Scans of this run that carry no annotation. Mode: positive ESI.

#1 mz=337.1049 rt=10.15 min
90.9778	4
132.9931	3
138.1324	3
189.0942	6
201.0146	3
201.9416	3
202.9904	4
203.0351	4
224.9705	4
226.9470	3
267.0787	4
269.0031	3
294.3282	4
337.1073	100

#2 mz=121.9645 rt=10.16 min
121.0797	10
121.9667	100
122.0679	19
122.0971	11

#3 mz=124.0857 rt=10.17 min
83.0592	1
107.0604	1
116.9855	1
124.0870	100

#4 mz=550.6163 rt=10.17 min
90.9773	22
108.9886	13
148.0178	12
158.9655	17
189.0499	11
211.0397	10
226.9508	27
243.9409	34
298.3480	100
299.3507	15
338.0471	11
412.9231	10
501.3246	14
525.8257	11

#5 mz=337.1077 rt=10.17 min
135.0003	3
184.9830	4
198.9545	3
200.9560	2
217.0717	3
255.0592	2
268.9788	2
270.9736	5
273.1183	3
335.1275	4
335.1523	4
335.1913	4
335.2502	4
337.1062	100

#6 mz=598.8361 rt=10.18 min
90.9756	31
158.9633	33
204.9862	6
205.0444	6
226.9518	100
228.9580	10
294.9360	17
326.9132	7
362.9317	31
393.0987	6
395.9628	7
430.9144	17
462.9060	6
596.8912	9

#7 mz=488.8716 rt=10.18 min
158.9669	20
216.8945	14
216.9272	22
218.9138	11
226.9534	100
305.0118	12
323.0418	12
350.9160	15
352.8933	21
354.8910	13
354.9207	11
422.9655	12
486.9836	16
487.3507	22

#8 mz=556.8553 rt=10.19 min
82.0251	17
90.9768	45
158.9584	26
177.0160	16
215.9864	18
216.9064	20
216.9237	23
218.9245	21
223.0962	16
226.9534	100
252.9900	18
352.9034	27
539.1531	15
554.8510	20

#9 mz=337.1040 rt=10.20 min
90.9778	9
92.9403	8
132.9836	8
134.9961	4
140.9596	4
149.0892	4
169.0217	5
198.9841	4
200.9509	7
276.1312	4
335.1690	3
337.1055	100

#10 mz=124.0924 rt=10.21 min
83.0597	100
84.0551	46
107.0632	29
108.0788	40

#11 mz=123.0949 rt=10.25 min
94.0993	100

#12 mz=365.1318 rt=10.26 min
90.9761	81
91.9861	5
158.9647	78
160.0343	4
162.9948	10
172.9829	3
226.9199	6
226.9516	100
229.0809	3
238.9625	3
298.9800	4
322.9327	4
363.1955	4
365.1352	26

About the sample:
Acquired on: impact
Method: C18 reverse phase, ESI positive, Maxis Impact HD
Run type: standard
Dataset: Malawi Legume Study
